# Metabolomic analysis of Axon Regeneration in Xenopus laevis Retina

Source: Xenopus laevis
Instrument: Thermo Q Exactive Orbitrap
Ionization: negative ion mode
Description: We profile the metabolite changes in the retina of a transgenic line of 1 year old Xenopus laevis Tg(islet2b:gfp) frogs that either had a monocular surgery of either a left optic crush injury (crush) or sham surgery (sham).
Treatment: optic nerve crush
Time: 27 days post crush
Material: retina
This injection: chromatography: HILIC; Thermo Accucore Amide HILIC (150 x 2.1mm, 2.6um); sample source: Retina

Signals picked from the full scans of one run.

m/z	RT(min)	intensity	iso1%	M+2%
180.9724	12.21	3.1e4	-	-
134.8649	12.21	3.1e4	-	-
189.8575	12.21	2.5e4	-	-
170.8701	12.21	2.4e4	-	-
136.8621	12.21	2.2e4	-	-
204.9437	12.21	2.0e4	-	-
127.0002	12.21	1.7e4	-	-
172.8671	12.21	1.7e4	-	-
166.8324	12.21	1.5e4	-	-
248.9605	12.21	1.5e4	-	-
174.9554	12.21	1.4e4	-	-
180.8990	12.21	1.4e4	-	-
119.0339	12.21	1.4e4	-	-
194.9882	12.21	9.1e3	-	-
194.9147	12.21	8.1e3	-	-
262.9763	12.21	6.5e3	-	-
316.9480	12.21	6.1e3	-	-
129.9748	12.21	6.0e3	-	-
146.9377	12.21	4.4e3	-	-
189.9310	12.21	4.2e3	-	-
228.9937	12.21	2.7e3	-	-
242.9435	12.21	2.5e3	-	-
203.9467	12.21	2.2e3	-	-
128.9319	12.21	2.1e3	-	-
68.9944	12.21	1.8e3	-	-
92.0058	12.26	2.6e4	-	-
93.0067	12.26	1.2e4	-	-
107.9927	12.26	1.1e4	-	-
94.9893	12.26	9.3e3	-	-
89.0232	12.26	5.2e3	-	-
105.9593	12.26	4.4e3	-	-
158.8458	12.37	2.3e4	-	-
286.0809	12.37	1.1e4	-	-
93.0067	12.37	7.8e3	-	-
144.9909	12.37	3.8e3	-	-
90.9933	12.37	1.9e3	-	-
190.9279	12.40	3.6e4	-	-
170.8701	12.40	3.2e4	-	-
127.0002	12.40	2.5e4	-	-
166.8324	12.40	2.3e4	-	-
180.8990	12.40	2.1e4	-	-
184.8859	12.40	1.7e4	-	-
136.8609	12.40	1.4e4	-	-
188.9712	12.40	1.3e4	-	-
135.9700	12.40	8.4e3	-	-
186.1030	12.40	5.9e3	-	-
104.9527	12.40	5.9e3	-	-
160.8376	12.40	5.7e3	-	-
248.8872	12.40	5.3e3	-	-
196.9465	12.40	5.1e3	-	-
146.9377	12.40	4.9e3	-	-
272.9319	12.40	4.9e3	-	-
162.8347	12.40	4.8e3	-	-
128.8770	12.40	4.7e3	-	-
160.9534	12.40	3.9e3	-	-
150.9407	12.40	3.8e3	-	-
185.8651	12.40	3.5e3	-	-
118.9297	12.40	3.0e3	-	-
208.9306	12.40	2.7e3	-	-
168.8748	12.40	2.1e3	-	-
183.8477	12.40	2.1e3	-	-
202.9483	12.40	1.9e3	-	-
168.9886	12.42	1.5e3	-	-
258.9160	12.43	5.8e3	-	-
264.9346	12.43	4.5e3	-	-
242.9435	12.43	2.9e3	-	-
202.9870	12.43	1.8e3	-	-
170.8325	12.43	1.5e3	-	-
204.9437	12.45	3.2e4	-	-
92.0058	12.45	3.1e4	-	-
119.0339	12.45	2.5e4	-	-
128.9586	12.45	2.4e4	-	-
248.9605	12.45	1.9e4	-	-
174.9554	12.45	1.4e4	-	-
194.9882	12.45	1.1e4	-	-
107.9927	12.45	9.2e3	-	-
262.9763	12.45	8.6e3	-	-
189.9310	12.45	5.3e3	-	-
203.9468	12.45	3.6e3	-	-
140.9851	12.45	2.6e3	-	-
87.7142	12.45	2.3e3	-	-
96.9863	12.45	2.2e3	-	-
260.1406	12.45	1.9e3	-	-
215.1380	12.45	1.6e3	-	-
188.8969	12.49	4.5e3	-	-
173.0843	12.49	3.1e3	-	-
218.0932	12.50	4.2e4	-	-
189.8575	12.50	4.0e4	-	-
136.8621	12.50	3.2e4	-	-
82.9706	12.50	2.5e4	-	-
193.8150	12.50	8.3e3	-	-
186.1031	12.50	5.6e3	-	-
88.0027	12.50	3.0e3	-	-
91.0111	12.50	2.5e3	-	-
188.8800	12.50	2.2e3	-	-
210.8235	12.50	2.1e3	-	-
263.1151	12.50	1.5e3	-	-
127.0002	12.56	2.9e4	-	-
398.9512	12.56	2.7e3	-	-
238.8581	12.56	2.5e3	-	-
384.9357	12.56	2.5e3	-	-
188.9326	12.56	2.5e3	-	-
102.9556	12.59	1.1e4	-	-
92.0058	12.61	2.3e4	-	-
219.8550	12.61	1.2e4	-	-
221.8521	12.61	1.1e4	-	-
119.0339	12.68	4.1e4	-	-
172.8672	12.68	3.9e4	-	-
160.8411	12.68	3.6e4	-	-
136.8609	12.68	3.3e4	-	-
174.9554	12.68	3.2e4	-	-
184.8859	12.68	3.1e4	-	-
180.8990	12.68	3.1e4	-	-
248.9605	12.68	2.7e4	-	-
155.8733	12.68	2.7e4	-	-
286.0812	12.68	2.5e4	-	-
194.9148	12.68	2.5e4	-	-
259.8164	12.68	2.4e4	-	-
93.0067	12.68	2.2e4	-	-
214.1346	12.68	2.1e4	-	-
188.9712	12.68	2.1e4	-	-
223.8492	12.68	1.8e4	-	-
191.8546	12.68	1.8e4	-	-
194.9881	12.68	1.8e4	-	-
186.1031	12.68	1.7e4	-	-
381.1603	12.68	1.6e4	-	-
129.9747	12.68	1.5e4	-	-
164.9265	12.68	1.5e4	-	-
170.9435	12.68	1.4e4	-	-
200.1189	12.68	1.4e4	-	-
138.8591	12.68	1.4e4	-	-
158.9902	12.68	1.4e4	-	-
262.9763	12.68	1.4e4	-	-
94.9893	12.68	1.3e4	-	-
209.8334	12.68	1.3e4	-	-
92.9268	12.68	1.3e4	-	-
123.9010	12.68	1.3e4	-	-
105.9593	12.68	1.3e4	-	-
182.8961	12.68	1.2e4	-	-
258.9161	12.68	1.1e4	-	-
316.9481	12.68	1.1e4	-	-
228.9939	12.68	1.0e4	-	-
148.0065	12.68	1.0e4	-	-
119.9459	12.68	1.0e4	-	-
270.0654	12.68	9.1e3	-	-
179.8412	12.68	9.1e3	-	-
89.0231	12.68	9.0e3	-	-
330.9639	12.68	8.6e3	-	-
203.7986	12.68	8.4e3	-	-
157.8716	12.68	8.3e3	-	-
177.8441	12.68	8.0e3	-	-
298.0966	12.68	8.0e3	-	-
383.1576	12.68	7.2e3	-	-
212.9788	12.68	7.2e3	-	-
140.9118	12.68	7.0e3	-	-
159.8444	12.68	7.0e3	-	-
222.0801	12.68	6.5e3	-	-
182.9880	12.68	6.0e3	-	-
250.1117	12.68	5.8e3	-	-
188.8969	12.68	5.8e3	-	-
142.9088	12.68	4.9e3	-	-
146.9650	12.68	4.8e3	-	-
167.9310	12.68	4.7e3	-	-
244.9854	12.68	4.5e3	-	-
158.9778	12.68	4.2e3	-	-
182.0219	12.68	4.0e3	-	-
421.2270	12.68	3.6e3	-	-
391.1894	12.68	2.8e3	-	-
141.0159	12.68	2.8e3	-	-
231.0709	12.68	2.6e3	-	-
87.7089	12.68	2.1e3	-	-
992.3823	12.68	1.6e3	-	-
215.8681	12.68	1.5e3	-	-
439.6843	12.70	6.1e3	-	-
789.4082	12.70	3.0e3	-	-
87.7137	12.70	2.5e3	-	-
87.7096	12.70	2.1e3	-	-
441.3375	12.70	1.5e3	-	-
119.0339	12.75	1.5e4	-	-
92.0058	12.75	1.4e4	-	-
94.9893	12.75	3.8e3	-	-
201.8016	12.77	3.5e4	-	-
134.8650	12.77	3.1e4	-	-
187.8604	12.77	3.0e4	-	-
158.8459	12.77	3.0e4	-	-
136.8621	12.77	2.2e4	-	-
189.8574	12.77	1.9e4	-	-
180.9724	12.77	1.5e4	-	-
219.8550	12.77	1.4e4	-	-
221.8521	12.77	1.4e4	-	-
127.0002	12.77	1.2e4	-	-
170.8701	12.77	1.1e4	-	-
248.9605	12.77	1.1e4	-	-
128.9585	12.77	1.0e4	-	-
136.8609	12.77	7.1e3	-	-
186.8829	12.77	5.3e3	-	-
223.8492	12.77	5.1e3	-	-
257.8192	12.78	2.1e4	-	-
193.8150	12.78	1.9e4	-	-
255.8222	12.78	1.8e4	-	-
